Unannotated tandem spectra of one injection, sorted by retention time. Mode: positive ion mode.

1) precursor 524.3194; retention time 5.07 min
{"moz": [85.024,136.115,153.133,154.136,169.048,170.044,177.123,187.013,211.129,212.151,214.842,263.055,265.049,298.221,309.179,326.104,329.150,332.164,344.899,357.191,358.191,379.225,381.261,382.271,397.208,437.245,449.377,464.267], "int": [4,4,8,4,6,4,3,4,65,5,5,5,4,4,5,5,4,7,4,90,10,4,100,4,4,6,6,4]}

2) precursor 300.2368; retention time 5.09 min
{"moz": [130.063,159.069,160.070,168.082,172.077,173.081,175.066,184.075,185.084,186.091,198.090,199.106,214.090,298.217,300.233], "int": [2,22,3,2,18,3,2,18,13,2,2,2,1,54,100]}

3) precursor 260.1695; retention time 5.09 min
{"moz": [119.075,146.064,147.070,156.200,162.053,174.055,175.064,176.062,177.072,186.055,188.069,189.080,191.088,200.100,202.097,203.077,230.118,252.945,260.168], "int": [3,8,7,3,4,8,47,6,3,4,12,2,3,2,3,3,3,2,100]}

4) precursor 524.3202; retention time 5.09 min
{"moz": [133.083,136.919,141.992,153.131,182.990,183.114,187.060,193.138,203.023,209.080,211.131,237.025,245.100,251.083,263.118,280.320,305.140,317.119,329.155,357.189,358.188,379.240,381.260,415.257,423.244,485.938,489.838,503.761], "int": [8,7,6,26,7,5,24,6,7,6,80,6,5,5,5,5,7,5,7,75,12,12,100,5,5,8,6,6]}

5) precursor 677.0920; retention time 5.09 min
{"moz": [71.046,83.049,97.065,102.954,137.132,139.136,144.073,147.060,153.053,153.126,161.129,163.146,171.141,172.145,179.141,181.160,199.169,201.002,210.113,213.080,239.090,268.108,293.117,373.216,381.263,382.272,474.291,673.932], "int": [9,9,15,9,8,9,9,8,9,100,11,14,36,9,25,31,20,9,24,8,14,11,8,8,10,8,8,10]}

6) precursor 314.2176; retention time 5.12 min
{"moz": [130.065,146.058,158.059,159.068,160.068,162.055,169.089,172.076,173.081,174.059,175.065,176.064,184.079,185.081,186.078,188.073,189.078,196.078,198.090,199.094,200.101,210.088,214.121,227.096,230.126,296.192,298.229,312.232], "int": [7,19,6,62,8,23,5,46,6,11,54,11,16,8,6,28,16,4,29,12,6,4,14,6,6,5,6,100]}

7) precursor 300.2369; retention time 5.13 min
{"moz": [158.063,159.069,160.067,168.080,172.074,173.082,175.063,184.077,185.082,186.094,198.095,199.097,214.091,298.216,300.233], "int": [2,17,3,4,10,2,2,22,15,3,3,2,1,59,100]}

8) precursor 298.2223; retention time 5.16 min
{"moz": [158.056,159.069,160.075,162.051,168.083,172.077,173.083,183.071,184.076,185.084,186.089,198.091,199.096,200.110], "int": [2,43,7,2,9,39,10,3,100,60,21,11,4,5]}

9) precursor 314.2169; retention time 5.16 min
{"moz": [132.041,146.061,147.071,156.081,158.059,159.068,160.073,162.056,168.084,172.075,173.086,174.057,175.062,176.069,184.077,185.083,186.091,188.073,189.080,198.091,199.101,202.080,203.087,212.109,215.095,221.100,245.109,312.228], "int": [13,26,10,7,14,100,14,33,12,37,7,31,77,33,53,23,28,45,10,35,12,7,7,13,8,9,16,13]}

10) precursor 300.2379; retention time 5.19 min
{"moz": [159.069,160.073,168.082,172.076,173.084,184.078,185.083,186.090,198.090,298.219,300.234], "int": [18,4,2,17,2,21,14,5,2,42,100]}

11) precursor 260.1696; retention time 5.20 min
{"moz": [118.069,130.068,146.061,147.067,148.083,159.065,162.062,173.084,175.065,176.070,186.058,187.056,188.077,202.080,258.152], "int": [7,12,23,28,8,12,10,8,100,22,18,9,19,6,19]}

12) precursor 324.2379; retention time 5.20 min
{"moz": [109.097,159.070,160.071,168.092,170.063,172.076,173.080,176.065,182.088,183.070,184.079,185.080,186.087,188.078,198.093,199.104,200.110,206.022,210.095,212.114,213.118,216.162,224.112,252.140,282.191,294.180,296.192,324.234], "int": [3,22,5,3,3,82,12,3,3,8,19,8,8,3,44,11,6,4,5,4,4,4,4,3,3,4,4,100]}

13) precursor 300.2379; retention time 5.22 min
{"moz": [145.053,159.071,160.073,172.076,173.084,184.077,185.082,186.090,187.088,188.079,198.094,200.082,214.120,242.156,298.218,300.235], "int": [1,14,2,11,2,5,3,2,1,1,1,1,1,1,11,100]}

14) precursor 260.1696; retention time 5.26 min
{"moz": [134.070,144.043,146.061,147.068,158.062,174.049,175.064,176.066,186.049,187.070,188.073,189.080,258.152,260.166], "int": [4,4,17,13,3,3,45,12,13,4,7,8,4,100]}

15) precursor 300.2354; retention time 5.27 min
{"moz": [128.072,146.062,159.067,160.071,168.072,169.082,172.077,174.057,175.062,180.079,184.076,185.084,186.090,196.117,199.065,201.084,208.077,288.197,297.215,298.220,298.348], "int": [21,28,100,27,20,40,61,29,68,24,57,85,60,32,27,29,20,22,24,84,26]}

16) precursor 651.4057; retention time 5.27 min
{"moz": [71.051,80.056,85.024,89.055,93.069,95.085,97.063,101.062,129.052,135.118,150.064,153.126,154.136,155.134,165.061,171.075,171.138,172.145,189.076,201.081,202.080,239.099,257.107,270.148,294.125,294.311,341.275,649.450], "int": [15,9,6,7,8,9,14,9,6,13,7,66,15,9,8,12,100,14,12,8,8,11,10,8,7,7,11,8]}

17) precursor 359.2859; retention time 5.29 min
{"moz": [79.049,83.083,93.068,95.085,97.062,98.066,99.078,107.086,108.080,109.103,110.131,111.111,135.119,153.128,154.131,155.142,171.139,202.115,226.257], "int": [8,6,17,23,11,10,6,15,5,17,9,25,33,100,14,5,24,6,7]}

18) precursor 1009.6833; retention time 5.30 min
{"moz": [85.029,111.045,129.049,135.119,153.128,154.131,171.138,172.142,189.150,190.151,199.173,201.068,213.080,239.092,257.103,275.112,293.125,341.268,359.276,360.283], "int": [3,3,3,8,50,7,100,10,29,4,2,2,4,14,5,3,15,11,18,4]}

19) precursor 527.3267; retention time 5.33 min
{"moz": [98.060,135.111,137.135,153.132,158.053,159.000,169.053,183.094,187.065,197.153,207.057,210.067,211.131,250.054,258.131,266.119,314.107,315.190,321.093,339.094,357.187,358.197,381.259,382.271,385.179,411.208,423.289,472.280], "int": [7,7,5,6,7,5,12,5,9,6,6,7,100,7,6,6,7,7,5,6,64,12,99,15,6,9,5,6]}

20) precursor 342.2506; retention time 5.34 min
{"moz": [123.115,158.060,159.069,160.073,162.053,172.076,174.065,175.064,183.068,184.070,184.996,185.080,186.090,187.022,188.078,196.078,197.082,198.090,200.102,202.088,210.093,212.113,238.120,254.153,256.169,296.205,324.233,340.226], "int": [13,40,76,36,33,100,24,27,22,24,12,12,13,13,10,38,10,18,22,14,14,10,22,12,10,11,45,64]}

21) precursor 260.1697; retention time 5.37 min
{"moz": [133.054,146.057,147.068,156.081,175.065,176.068,186.054,187.066,188.076,189.076,198.921,201.075,216.097,216.922,252.953,258.148,260.167], "int": [3,9,13,3,39,7,13,3,6,9,3,3,3,3,4,5,100]}

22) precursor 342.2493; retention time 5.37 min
{"moz": [158.054,159.068,160.074,164.072,172.076,173.081,174.058,175.062,176.073,183.067,184.083,186.084,188.068,189.045,196.081,197.073,198.098,199.101,200.108,211.105,214.122,216.100,238.123,244.141,271.155,312.202,324.237,340.228], "int": [16,100,20,8,33,15,8,13,18,16,9,19,19,7,7,7,19,14,14,8,10,10,7,9,7,11,20,64]}

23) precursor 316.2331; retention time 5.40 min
{"moz": [103.051,134.063,143.065,144.043,146.062,147.066,158.059,159.069,160.068,162.053,170.053,172.076,174.052,175.064,176.065,177.072,184.087,186.089,188.074,198.081,199.064,200.106,211.993,227.121,228.131,259.229,298.214,314.216], "int": [6,6,6,8,12,11,6,100,16,35,5,17,10,39,15,5,6,21,18,6,6,10,6,5,7,5,28,84]}

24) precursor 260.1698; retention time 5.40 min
{"moz": [146.061,147.068,158.061,160.079,161.046,162.061,164.194,172.070,174.057,175.062,176.065,186.058,188.069,189.070,202.097,203.086,214.096,229.056,233.067,258.152], "int": [15,51,7,13,8,8,7,9,8,100,29,47,17,18,9,13,8,11,7,30]}

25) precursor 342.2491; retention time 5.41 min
{"moz": [130.068,144.043,158.059,159.069,160.076,172.076,173.079,175.063,177.905,182.112,183.068,183.940,184.080,185.079,186.085,188.072,196.079,198.097,200.095,210.095,225.113,226.114,228.149,240.136,244.127,252.135,324.238,340.226], "int": [14,25,26,100,16,45,24,48,15,21,29,17,57,36,19,61,39,43,25,19,14,17,14,16,24,28,42,56]}

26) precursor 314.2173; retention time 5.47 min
{"moz": [119.068,129.069,130.063,146.059,147.071,158.060,159.069,160.071,170.086,172.073,174.062,175.062,176.067,186.058,188.071,189.080,198.085,200.098,202.088,210.085,213.080,222.087,255.231,269.948,296.318,297.336,312.218,314.213], "int": [4,4,5,8,4,4,10,9,3,4,5,25,15,18,12,8,6,3,9,3,4,4,5,5,4,3,5,100]}

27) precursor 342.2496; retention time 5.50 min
{"moz": [130.066,143.073,146.054,158.066,159.067,160.076,162.055,163.053,172.077,175.064,176.071,183.064,184.076,185.088,186.098,187.100,188.072,198.100,200.099,204.788,212.104,213.127,214.161,216.105,228.138,268.181,324.227,340.227], "int": [10,8,15,18,100,16,22,13,41,16,21,9,8,9,11,14,13,7,13,9,7,7,7,9,8,7,18,8]}

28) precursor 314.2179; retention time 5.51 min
{"moz": [95.085,146.058,158.101,159.071,160.071,162.061,172.070,174.051,175.067,176.073,177.072,184.070,186.059,188.071,189.077,190.080,197.126,198.099,199.064,200.118,202.087,206.003,212.100,215.097,238.125,286.252,294.179,312.199], "int": [12,26,16,23,15,26,18,16,100,13,12,12,43,51,34,20,12,18,18,17,21,12,16,15,15,15,15,13]}

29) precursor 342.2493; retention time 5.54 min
{"moz": [146.057,158.061,159.067,160.071,161.072,162.055,172.075,175.062,176.064,183.067,184.078,186.090,188.071,198.091,199.100,200.106,210.094,214.132,226.127,228.140,230.113,243.147,246.178,256.168,298.215,324.229,325.231,340.256], "int": [10,10,100,8,12,16,47,40,12,13,12,16,38,12,10,10,8,10,10,9,8,10,10,11,10,23,27,29]}

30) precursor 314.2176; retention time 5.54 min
{"moz": [119.026,146.059,148.087,158.052,159.067,170.094,172.078,175.060,176.072,186.051,187.050,188.077,189.081,190.023,192.067,198.088,200.104,202.085,217.992,226.103,258.151,270.074,272.194,296.199,296.333,299.074,300.111,312.192], "int": [8,21,11,12,18,12,7,100,10,30,7,32,10,7,7,13,8,9,10,9,9,10,7,9,14,11,7,15]}

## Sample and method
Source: Pseudomonas aeruginosa
Acquired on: microTOF LC
Strain: PA14
Extract: ethyl acetate/methanol
Genotype: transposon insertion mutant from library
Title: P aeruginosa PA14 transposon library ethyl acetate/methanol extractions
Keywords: proteomics
Accession: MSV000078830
